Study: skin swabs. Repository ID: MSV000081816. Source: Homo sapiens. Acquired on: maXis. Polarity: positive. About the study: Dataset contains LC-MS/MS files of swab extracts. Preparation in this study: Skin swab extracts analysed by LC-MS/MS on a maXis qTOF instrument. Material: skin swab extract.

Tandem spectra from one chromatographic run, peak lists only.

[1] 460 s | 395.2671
* 115.0737  46
* 144.9764  37
* 173.0096  67
* 175.0045  26
* 180.0082  33
* 183.0561  32
* 191.0013  25
* 228.1252  47
* 229.0692  30
* 248.8627  28
* 250.1027  34
* 265.1469  32
* 280.1592  31
* 313.1597  53
* 331.1753  78
* 349.1916  42
* 349.2865  29
* 353.2789  100
* 355.1891  27
* 372.1991  99
* 393.2221  38
* 393.2553  35

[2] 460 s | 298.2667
* 89.0594  4
* 96.0894  4
* 100.1208  4
* 103.0705  3
* 109.0909  3
* 123.1209  5
* 127.1492  3
* 137.1332  5
* 139.1248  4
* 151.1472  9
* 155.1817  3
* 167.1442  3
* 238.0409  3
* 239.2345  43
* 240.2394  12
* 243.2165  3
* 257.1494  3
* 257.2470  100
* 258.2535  16
* 275.2550  14
* 275.2913  3
* 298.2707  16

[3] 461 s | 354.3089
* 77.0038  5
* 99.0596  6
* 101.0371  6
* 103.0553  10
* 111.0626  11
* 113.0822  23
* 117.0718  5
* 127.0930  13
* 130.0684  8
* 133.0826  8
* 141.1073  8
* 147.0820  8
* 251.2620  8
* 271.2137  4
* 293.2745  5
* 295.2810  6
* 305.0761  5
* 313.2901  32
* 331.3013  100
* 332.3068  15
* 333.3026  7
* 336.3155  5

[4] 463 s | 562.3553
* 89.0591  73
* 101.0585  55
* 111.1228  45
* 117.0890  80
* 177.1251  43
* 199.0799  46
* 210.1214  60
* 216.1384  65
* 228.1154  43
* 265.1569  58
* 275.0757  46
* 313.3127  49
* 344.2528  70
* 377.2186  54
* 388.2967  56
* 439.2466  48
* 464.2625  42
* 497.3259  57
* 551.3610  44
* 559.4194  56
* 559.8820  100
* 560.3883  81

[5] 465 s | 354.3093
* 97.0447  10
* 99.0595  8
* 100.0662  8
* 101.0432  11
* 113.0759  14
* 117.0697  12
* 129.0740  9
* 131.0882  10
* 167.1794  9
* 169.1437  9
* 170.1007  9
* 174.1060  9
* 193.0849  8
* 199.8597  11
* 228.1082  8
* 313.2892  26
* 331.2629  9
* 331.3029  100
* 332.3031  25
* 333.2921  9
* 339.1913  11
* 349.3117  13

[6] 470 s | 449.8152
* 113.1290  81
* 141.1701  61
* 177.1136  73
* 184.9527  53
* 191.1364  35
* 199.1232  100
* 223.0228  26
* 313.3357  38
* 318.2025  49
* 329.1974  82
* 332.2834  43
* 333.7785  32
* 385.3210  30
* 387.3549  28
* 393.1679  32
* 419.2208  32
* 426.2167  35
* 437.2400  34
* 439.3355  77
* 441.3190  81
* 442.3048  42
* 448.1507  34

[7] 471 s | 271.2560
* 97.0633  93
* 97.0987  56
* 101.0546  67
* 107.0607  89
* 115.0764  100
* 117.0958  62
* 121.0971  87
* 139.1139  60
* 173.1584  70
* 191.1913  58
* 213.1122  99
* 217.0857  43
* 251.2337  87

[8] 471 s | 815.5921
* 89.0502  47
* 133.0847  59
* 135.0990  73
* 177.1122  100
* 206.1468  47
* 225.1862  50
* 228.1171  47
* 270.8065  47
* 353.2997  81
* 389.1823  49
* 408.2634  56
* 411.2056  49
* 501.3164  49
* 518.0940  63
* 691.4588  61
* 693.9432  47
* 735.4890  53
* 735.5285  51
* 773.5301  66
* 774.0967  61
* 812.5491  96
* 813.5317  72

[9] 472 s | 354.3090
* 77.0037  6
* 97.0997  7
* 99.0633  7
* 101.0481  10
* 111.0648  9
* 123.9387  7
* 127.0929  9
* 129.1568  8
* 130.0745  5
* 131.0891  12
* 141.1107  5
* 145.0936  7
* 210.1828  5
* 295.2863  7
* 313.2882  19
* 313.6953  7
* 314.2908  19
* 315.2233  8
* 331.3021  100
* 332.3008  24
* 333.2983  11
* 336.3057  11

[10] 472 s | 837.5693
* 103.0743  71
* 173.1111  79
* 225.0337  61
* 241.1813  100
* 242.0953  70
* 242.1768  85
* 376.7300  67
* 485.2584  78
* 493.2693  91
* 519.2828  69
* 561.3608  65
* 716.4984  74
* 717.5140  93
* 758.5765  95
* 777.0025  63
* 792.8699  58
* 827.5580  84
* 829.5288  70
* 834.5071  87
* 834.6393  81
* 835.5363  61
* 835.5928  72

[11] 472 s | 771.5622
* 129.0953  52
* 133.0814  68
* 135.0937  52
* 161.0920  46
* 175.0959  44
* 177.1070  48
* 187.1464  49
* 203.0653  55
* 221.1371  55
* 279.1830  55
* 309.1952  48
* 313.3010  47
* 432.3007  57
* 543.0601  49
* 644.4040  51
* 691.4991  59
* 727.5656  52
* 729.1805  44
* 754.5993  43
* 768.5512  53
* 769.4579  66
* 769.5018  100

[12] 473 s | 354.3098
* 89.0407  9
* 95.0304  8
* 98.9807  6
* 99.0673  13
* 113.0754  15
* 127.0903  6
* 129.0746  9
* 131.0868  33
* 158.1021  11
* 183.1555  8
* 240.1921  6
* 259.2585  7
* 261.2307  7
* 267.2439  8
* 295.2839  21
* 313.2841  14
* 314.2799  6
* 331.2585  6
* 331.3044  100
* 332.2995  12
* 333.3028  6
* 336.3061  7

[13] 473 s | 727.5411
* 89.0679  37
* 133.0828  69
* 175.0950  36
* 177.1058  47
* 221.1314  58
* 237.1289  39
* 259.2477  52
* 263.1511  55
* 265.1617  37
* 357.3369  66
* 376.1375  37
* 431.6951  33
* 503.2943  33
* 526.3120  47
* 537.3613  33
* 626.4886  41
* 647.4613  100
* 683.5469  33
* 684.5541  33
* 720.2817  32
* 723.4656  35
* 725.4564  41

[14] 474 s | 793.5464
* 129.0893  31
* 269.8672  36
* 291.7950  32
* 333.2031  27
* 366.7732  49
* 376.3168  38
* 383.9709  30
* 430.6992  36
* 471.1720  26
* 492.4215  25
* 524.3220  41
* 542.4105  31
* 564.9649  24
* 658.9926  29
* 673.4738  59
* 714.4700  31
* 741.4870  35
* 749.5786  36
* 787.4729  27
* 790.6099  38
* 791.4950  35
* 791.5668  100

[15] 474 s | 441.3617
* 97.0611  44
* 108.0890  29
* 109.1299  33
* 117.0879  39
* 141.0788  37
* 187.1295  27
* 189.1647  70
* 191.1855  44
* 195.1640  32
* 201.1630  34
* 233.1709  100
* 281.1366  28
* 291.2146  43
* 329.1458  39
* 339.2150  37
* 420.1984  41
* 422.3035  26
* 423.3260  36
* 423.3609  65
* 424.3570  36
* 425.2984  37
* 439.3811  43

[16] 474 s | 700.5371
* 87.0410  17
* 89.0579  34
* 90.0673  16
* 131.0699  44
* 133.0865  52
* 177.1112  58
* 178.1111  14
* 179.1243  15
* 187.0892  19
* 221.1388  14
* 229.2175  15
* 313.3008  12
* 365.2567  13
* 376.1661  12
* 415.2619  13
* 459.2773  24
* 595.9431  15
* 603.4426  20
* 683.5356  100
* 684.5165  32
* 698.4312  15
* 698.5110  14

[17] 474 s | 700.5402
* 89.0592  59
* 117.0891  16
* 133.0823  100
* 177.1150  74
* 221.1358  15
* 269.2899  17
* 289.7931  17
* 309.1805  15
* 310.2770  22
* 347.3098  14
* 349.1812  16
* 357.3442  16
* 378.2173  17
* 415.2543  23
* 611.8253  15
* 614.4884  16
* 622.0521  15
* 635.9277  17
* 683.5294  76
* 684.5369  29
* 697.5401  17
* 698.5395  19

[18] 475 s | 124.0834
* 122.0733  6
* 124.0856  100

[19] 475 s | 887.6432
* 101.0967  5
* 115.0736  9
* 115.1091  29
* 116.1134  11
* 117.0899  8
* 173.1536  100
* 174.1566  17
* 175.1184  6
* 175.1414  6
* 191.1628  6
* 231.1931  41
* 232.2023  7
* 233.1737  10
* 249.2113  6
* 289.2401  11
* 307.2555  5
* 347.2789  19
* 373.2075  5
* 405.3175  7
* 523.3920  5
* 715.4033  5
* 885.5644  6

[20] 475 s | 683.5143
* 89.0596  54
* 121.1005  77
* 133.0858  91
* 177.1082  77
* 228.2035  45
* 244.1666  57
* 276.0609  57
* 313.3015  67
* 357.3363  91
* 361.2561  84
* 372.9350  47
* 415.2607  67
* 417.2179  52
* 459.2733  63
* 464.6599  78
* 499.2820  66
* 501.1365  54
* 559.4168  71
* 563.3997  48
* 622.4824  55
* 674.9781  100
* 680.4468  53

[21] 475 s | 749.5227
* 227.1970  71
* 234.0130  47
* 253.0518  66
* 256.1095  71
* 287.2512  71
* 329.1943  75
* 381.2477  79
* 397.2590  68
* 413.7071  88
* 465.3647  71
* 538.3083  79
* 609.1732  63
* 614.8410  51
* 628.0968  76
* 629.4829  85
* 657.6293  46
* 697.4407  66
* 697.7177  52
* 703.1060  64
* 705.3782  56
* 721.4476  81
* 747.5302  100

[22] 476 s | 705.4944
* 146.1293  74
* 147.0991  64
* 172.1781  75
* 256.0604  78
* 297.0780  80
* 312.2933  64
* 326.1603  80
* 348.1613  75
* 355.0705  79
* 357.2449  77
* 361.0316  74
* 387.2389  83
* 423.3596  69
* 428.3949  100
* 445.1252  68
* 464.2984  63
* 497.3500  69
* 540.3910  96
* 605.4152  66
* 638.0522  72
* 657.0104  78
* 688.6951  71

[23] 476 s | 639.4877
* 101.0947  42
* 133.0835  97
* 162.0983  38
* 227.1230  22
* 255.2335  46
* 265.1634  56
* 274.2401  30
* 283.1716  22
* 284.2578  28
* 311.1777  26
* 313.3085  26
* 329.1951  30
* 344.2209  39
* 391.3101  26
* 443.1948  35
* 553.4578  21
* 595.4503  31
* 596.4480  23
* 602.5864  25
* 607.0039  25
* 614.8798  25
* 639.4952  100

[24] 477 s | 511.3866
* 89.0562  10
* 117.0893  22
* 127.1463  9
* 163.1140  11
* 163.1479  10
* 177.1283  21
* 259.2048  11
* 261.1648  13
* 261.2240  100
* 262.2195  9
* 267.9595  9
* 319.2609  86
* 320.2643  20
* 323.2269  11
* 388.1886  10
* 454.1044  10
* 471.3022  12
* 473.3216  11
* 488.2536  9
* 493.7234  9
* 508.4196  12
* 509.3927  13

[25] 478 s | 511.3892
* 91.0534  13
* 99.1168  9
* 121.0658  11
* 177.1705  7
* 178.1244  10
* 179.1344  9
* 184.0210  8
* 193.1609  12
* 217.9519  9
* 229.2196  11
* 261.2199  100
* 262.2217  15
* 263.2227  9
* 277.2132  7
* 308.9698  9
* 309.2086  8
* 319.2613  28
* 320.2566  16
* 471.2436  8
* 509.2897  8
* 509.3607  9
* 511.3941  8

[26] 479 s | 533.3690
* 138.9026  7
* 145.0317  5
* 162.8918  9
* 185.1908  5
* 208.0955  9
* 228.1044  6
* 259.7805  5
* 274.8088  8
* 284.2671  6
* 302.2159  6
* 307.2314  6
* 319.2483  8
* 357.2285  6
* 364.0197  9
* 447.2644  16
* 471.9776  7
* 492.3656  6
* 494.2210  6
* 514.0082  5
* 517.3643  5
* 530.4102  100
* 531.4101  42

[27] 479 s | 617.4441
* 131.0698  100
* 131.1031  47
* 135.0921  73
* 227.1846  83
* 234.0151  61
* 243.1932  80
* 253.0973  59
* 280.2287  72
* 282.2572  47
* 293.1630  47
* 301.2077  57
* 321.2335  59
* 340.7700  58
* 357.3261  47
* 370.1476  75
* 406.7207  48
* 450.1161  48
* 536.8744  76
* 568.3661  51
* 609.9133  63
* 614.9290  47
* 615.5409  46

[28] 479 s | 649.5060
* 81.0697  7
* 145.1224  100
* 146.1236  10
* 171.1405  7
* 175.1306  16
* 193.1412  8
* 215.2060  9
* 217.1864  11
* 260.2074  8
* 289.2905  9
* 339.2456  7
* 349.2605  7
* 350.2671  7
* 367.2612  9
* 409.2698  8
* 481.3825  9
* 482.3781  8
* 533.3601  7
* 595.2792  7
* 614.6748  8
* 616.3817  11
* 647.4127  7

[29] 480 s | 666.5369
* 117.0900  20
* 145.1230  100
* 187.1324  18
* 217.1754  18
* 228.1221  43
* 237.2437  23
* 249.1731  21
* 289.2364  29
* 352.2707  27
* 445.2772  22
* 506.4044  18
* 587.4684  19
* 588.0113  23
* 643.8463  19
* 649.5234  43
* 650.5211  44
* 663.4230  26
* 663.6412  29
* 663.9399  21
* 664.4391  19
* 664.5624  21
* 664.9491  28

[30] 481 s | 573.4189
* 150.9686  52
* 159.1163  70
* 177.1107  56
* 178.0951  70
* 195.1267  100
* 227.2432  38
* 228.1176  60
* 231.2265  45
* 334.1989  45
* 355.2343  61
* 377.1197  49
* 394.3375  40
* 450.2232  40
* 488.8835  42
* 505.6788  63
* 525.2889  41
* 543.3913  91
* 557.3614  41
* 570.3856  50
* 570.5256  68
* 571.4042  51
* 571.5195  45

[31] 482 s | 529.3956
* 85.0983  12
* 115.1081  9
* 151.0968  9
* 159.0963  12
* 162.9930  8
* 177.1137  10
* 198.8635  11
* 205.8662  8
* 235.1730  11
* 241.2115  9
* 249.2036  11
* 277.2194  15
* 308.1205  10
* 402.2590  9
* 421.2386  9
* 461.2549  15
* 465.2659  10
* 490.1779  8
* 511.7773  11
* 525.2311  8
* 526.3538  14
* 529.3989  100

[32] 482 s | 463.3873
* 85.1105  62
* 87.0456  89
* 89.0569  100
* 96.9224  67
* 204.7888  19
* 217.9788  48
* 224.0780  48
* 239.1566  56
* 255.2689  69
* 259.2389  73
* 299.0670  55
* 304.1528  31
* 337.2087  48
* 346.8056  45
* 384.7507  51
* 429.0936  44
* 442.0915  54
* 461.3582  51

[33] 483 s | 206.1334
* 76.0730  59
* 95.0445  69
* 102.0544  100
* 105.9638  54
* 148.0872  55
* 170.1152  55

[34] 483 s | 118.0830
* 96.5160  24
* 100.4641  17
* 108.9621  4
* 118.0864  100

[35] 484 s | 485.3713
* 81.0300  43
* 115.1078  48
* 147.1202  43
* 173.1544  79
* 219.1675  13
* 233.1733  51
* 239.1551  51
* 273.1666  35
* 279.1891  30
* 288.8576  42
* 291.2164  51
* 331.1844  45
* 345.9272  40
* 347.2784  45
* 350.2654  38
* 361.9207  25
* 372.2393  28
* 425.8847  64
* 441.1210  47
* 459.2074  39
* 483.2992  28
* 483.3652  100

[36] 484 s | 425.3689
* 94.0742  34
* 109.1007  95
* 135.1161  36
* 151.1139  33
* 163.1048  30
* 175.0033  31
* 191.1785  52
* 195.1840  31
* 205.2080  52
* 217.1930  51
* 219.2171  100
* 226.1021  30
* 231.1758  100
* 245.1909  46
* 270.1996  32
* 271.2064  81
* 271.2426  37
* 299.2726  48
* 365.3192  32
* 399.4706  34
* 407.3626  38
* 423.3098  46

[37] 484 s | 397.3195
* 91.0588  95
* 175.0156  79
* 185.1327  84
* 226.2133  89
* 228.1189  79
* 333.1674  78
* 333.2943  90
* 344.8282  70
* 358.3277  77
* 358.9548  100
* 377.3300  88

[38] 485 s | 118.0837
* 80.9392  12
* 100.0737  18
* 118.0860  100

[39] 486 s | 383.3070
* 98.9868  14
* 101.0750  18
* 114.0914  24
* 127.1113  100
* 165.1596  16
* 183.1734  69
* 184.1761  23
* 190.8937  10
* 339.3370  10
* 342.1337  12
* 367.2617  12
* 381.3398  13

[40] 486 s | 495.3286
* 115.1132  44
* 133.0871  100
* 173.1460  79
* 186.1366  47
* 192.1103  54
* 204.1062  53
* 231.1924  66
* 243.1814  69
* 272.2736  63
* 305.1096  43
* 323.1992  60
* 333.1991  56
* 380.2615  56
* 407.2269  63
* 414.7030  49
* 450.3750  47
* 453.6603  42
* 455.2980  44
* 481.2410  50
* 493.2167  46
* 493.3155  46
* 493.3674  66

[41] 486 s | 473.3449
* 99.0763  17
* 100.0857  14
* 101.0949  11
* 115.0752  19
* 115.1107  32
* 117.0915  100
* 118.0920  12
* 137.1300  13
* 173.1082  16
* 173.1536  75
* 175.1302  57
* 175.2255  11
* 189.1596  11
* 199.1316  13
* 231.2032  12
* 233.1716  29
* 234.1743  26
* 252.1909  12
* 291.2133  44
* 291.2596  10
* 320.1454  11
* 349.2515  14

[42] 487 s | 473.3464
* 97.0978  10
* 102.1035  13
* 109.0949  11
* 115.1438  12
* 117.0906  100
* 121.0162  11
* 152.0506  12
* 172.1177  11
* 173.1503  28
* 175.1331  41
* 193.1465  11
* 198.8585  11
* 231.1969  9
* 233.1752  32
* 249.2624  13
* 253.1476  13
* 291.2113  11
* 309.2397  16
* 318.2962  9
* 425.3045  15
* 426.3105  11
* 429.1989  13

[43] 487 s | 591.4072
* 101.0705  12
* 127.1075  13
* 147.1013  12
* 177.1355  12
* 180.0745  15
* 240.8883  11
* 257.1888  13
* 269.2141  17
* 269.2502  11
* 271.1559  11
* 314.1967  12
* 316.2298  11
* 332.2181  15
* 423.3080  100
* 424.3038  14
* 505.3214  34
* 545.4312  11
* 550.2509  13
* 588.4491  20
* 589.3965  26
* 589.4639  19
* 589.8703  19

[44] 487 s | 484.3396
* 87.1072  15
* 115.1113  100
* 117.0873  69
* 173.1557  77
* 175.1315  41
* 185.1307  19
* 191.1732  16
* 214.1566  18
* 231.1940  72
* 233.2067  17
* 243.1740  18
* 313.2014  18
* 314.2500  19
* 327.3253  15
* 347.2798  33
* 382.2257  22
* 387.2665  37
* 423.2933  20
* 423.3201  19
* 429.2811  25
* 446.3124  18
* 481.3650  22

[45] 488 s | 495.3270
* 115.1102  100
* 173.1515  41
* 174.1513  37
* 200.8658  34
* 243.1770  35
* 268.0705  40
* 297.2079  34
* 301.0445  26
* 369.2693  46
* 378.2988  26
* 387.2389  36
* 389.2409  45
* 420.3221  24
* 447.2735  29
* 453.2639  38
* 473.3276  44
* 484.3600  36
* 485.1135  30
* 493.2971  46

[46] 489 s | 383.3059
* 127.1089  78
* 141.0662  77
* 240.9624  100
* 325.3156  56
* 338.3395  50
* 381.3256  69
* 381.7328  48

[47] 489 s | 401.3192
* 123.0785  28
* 145.1230  13
* 164.9630  17
* 172.1207  15
* 183.1728  17
* 193.1554  14
* 201.1418  76
* 205.0192  23
* 219.2028  13
* 224.9100  27
* 229.1743  14
* 230.1908  16
* 255.2168  25
* 257.2113  92
* 258.2191  13
* 268.0775  21
* 289.2097  16
* 296.2053  15
* 372.3225  14
* 383.3141  100
* 384.3318  43
* 399.2715  27

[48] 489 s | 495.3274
* 111.1166  71
* 187.9565  44
* 194.9780  92
* 201.8125  70
* 211.1307  100
* 231.2200  42
* 326.1740  81
* 338.2594  63
* 367.1305  59
* 367.9577  50
* 383.1246  65
* 387.7625  65
* 398.7854  100
* 429.2874  51
* 453.2699  62
* 462.3936  43
* 471.7932  68
* 479.5089  70
* 493.2985  53

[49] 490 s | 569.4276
* 101.0923  7
* 115.0795  9
* 117.0839  11
* 127.1541  12
* 135.0785  7
* 135.1326  7
* 171.1764  8
* 175.1325  22
* 176.1548  8
* 193.1217  38
* 214.0996  8
* 233.1750  8
* 235.1695  7
* 261.2204  100
* 262.2216  15
* 310.2000  12
* 314.7581  8
* 319.2621  34
* 340.3107  7
* 483.2894  7
* 567.3845  9
* 567.6314  14

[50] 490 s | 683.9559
* 89.0590  57
* 166.0926  78
* 175.1440  67
* 219.0930  53
* 254.1207  62
* 254.1479  56
* 309.1970  83
* 315.1909  49
* 331.2252  64
* 333.1870  56
* 341.3553  72
* 346.7884  48
* 405.2439  48
* 421.2565  76
* 458.2480  49
* 468.4024  58
* 471.3221  64
* 483.3546  62
* 491.1564  60
* 527.3969  56
* 589.2964  56
* 680.9557  100

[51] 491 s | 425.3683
* 121.1005  14
* 138.1366  12
* 163.1056  14
* 191.0000  15
* 191.1810  16
* 201.1590  11
* 205.1569  26
* 205.1946  16
* 219.1734  22
* 231.1736  21
* 232.1751  22
* 242.0404  13
* 245.1895  11
* 269.2346  11
* 271.1995  19
* 299.2341  13
* 310.3117  13
* 341.1999  16
* 400.2293  20
* 407.3633  14
* 423.3099  45
* 425.3730  100

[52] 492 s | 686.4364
* 117.0894  55
* 127.0221  45
* 133.0842  70
* 163.0537  57
* 175.1397  57
* 215.1970  50
* 220.1601  79
* 225.0968  53
* 228.1244  57
* 305.2147  62
* 353.2883  100
* 354.2858  46
* 358.1086  60
* 415.2301  74
* 549.0173  57
* 608.3903  49
* 634.8702  62
* 638.8020  45
* 642.9219  59
* 643.2153  59
* 684.4755  67
* 684.5704  77

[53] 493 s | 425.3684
* 99.0802  74
* 149.1317  44
* 177.1301  54
* 193.1979  60
* 201.1606  70
* 205.1546  75
* 205.1944  60
* 207.2094  82
* 219.2120  100
* 220.1884  57
* 221.1913  52
* 231.1738  99
* 257.1847  43
* 341.1905  43
* 359.2255  66
* 377.2330  65
* 383.2486  47
* 384.2188  64
* 400.2392  61
* 407.3767  69
* 407.4247  47
* 423.3164  59

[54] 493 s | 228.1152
* 183.9648  100
* 191.0313  81

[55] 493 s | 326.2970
* 89.0547  16
* 96.0893  15
* 103.0758  9
* 111.0811  11
* 121.1285  10
* 167.2116  10
* 183.2135  15
* 193.8618  11
* 202.1775  14
* 230.8615  10
* 243.8915  8
* 244.8912  8
* 261.0132  14
* 261.8959  19
* 267.2687  71
* 284.2945  11
* 284.9044  18
* 285.2751  100
* 286.2854  28
* 324.1720  12
* 324.3272  11
* 326.2928  12

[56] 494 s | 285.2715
* 97.1182  26
* 105.0728  18
* 130.0975  39
* 141.1682  40
* 144.1093  28
* 164.0988  28
* 174.0664  20
* 187.1669  57
* 192.8569  8
* 226.1033  33
* 228.1199  100
* 231.8719  22
* 234.8955  29
* 238.8748  22
* 241.2862  6
* 244.8899  17
* 248.2412  19
* 267.2678  23
* 279.9057  32

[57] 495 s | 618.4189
* 89.0581  37
* 160.0622  43
* 177.1111  35
* 238.1446  39
* 271.2586  29
* 282.2685  39
* 283.1653  40
* 289.9975  35
* 291.9171  35
* 300.2907  34
* 333.1810  31
* 337.2234  34
* 361.2174  39
* 378.9145  32
* 389.1898  40
* 429.2050  35
* 447.2986  35
* 494.7824  48
* 587.4054  34
* 609.4128  76
* 615.4408  45
* 616.5658  100

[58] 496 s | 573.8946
* 83.0945  35
* 89.0557  49
* 111.1178  53
* 133.0839  100
* 138.1329  34
* 144.0799  37
* 161.1235  35
* 177.1070  51
* 221.1357  76
* 228.1122  34
* 232.1331  35
* 243.1506  40
* 377.2147  40
* 437.2550  35
* 448.7751  39
* 474.3319  34
* 529.3976  34
* 557.4609  36
* 565.3928  95
* 565.8873  42
* 571.4044  49
* 572.3416  32

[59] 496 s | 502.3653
* 100.0712  23
* 109.0736  32
* 115.0821  29
* 115.1145  100
* 117.0894  94
* 158.8130  21
* 173.1549  36
* 175.1298  33
* 176.1376  25
* 184.8866  22
* 186.0360  19
* 192.0680  24
* 204.0836  29
* 233.1763  62
* 241.1533  24
* 260.0004  25
* 291.2092  25
* 331.0141  20
* 347.0511  25
* 384.7598  23
* 499.3829  55
* 500.3958  45

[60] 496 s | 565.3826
* 89.0576  100
* 90.0642  52
* 99.1147  57
* 117.0883  80
* 133.0833  53
* 133.1006  65
* 161.1176  85
* 177.1109  97
* 201.0903  45
* 212.0930  43
* 221.1324  41
* 265.1594  43
* 269.2462  43
* 282.3228  46
* 341.3525  55
* 399.0838  44
* 399.2673  45
* 428.2694  48
* 439.2607  60
* 465.2801  43
* 563.3900  44
* 565.3850  55

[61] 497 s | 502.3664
* 101.0908  22
* 115.1098  21
* 115.1357  15
* 116.1140  18
* 117.0908  100
* 117.1212  14
* 118.0938  19
* 158.1198  27
* 173.1515  50
* 174.1548  10
* 175.1333  52
* 187.1485  16
* 203.1607  15
* 215.1836  10
* 233.1704  33
* 249.1658  14
* 291.2270  10
* 408.3122  10
* 477.4220  11
* 484.3615  11
* 487.3293  12
* 500.4024  17

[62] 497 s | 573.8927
* 89.0597  38
* 101.0740  60
* 117.0903  59
* 141.1711  54
* 155.1774  63
* 160.1066  54
* 183.2140  42
* 220.1030  50
* 287.1407  58
* 297.2796  52
* 341.3471  46
* 391.1925  42
* 449.8558  56
* 469.1983  43
* 478.3318  72
* 496.3435  77
* 508.3337  37
* 531.2719  63
* 551.1462  43
* 562.9179  67
* 565.4118  100
* 569.3176  59

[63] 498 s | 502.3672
* 87.0436  5
* 97.0659  6
* 99.0813  7
* 115.1141  40
* 117.0913  100
* 118.0962  12
* 133.0872  13
* 146.1122  8
* 173.1525  44
* 175.1328  50
* 176.1351  26
* 193.1532  6
* 231.2157  6
* 232.2087  6
* 233.1710  28
* 251.1891  6
* 291.0391  6
* 291.2144  12
* 330.1968  6
* 484.3696  5
* 499.3998  15
* 500.2661  8
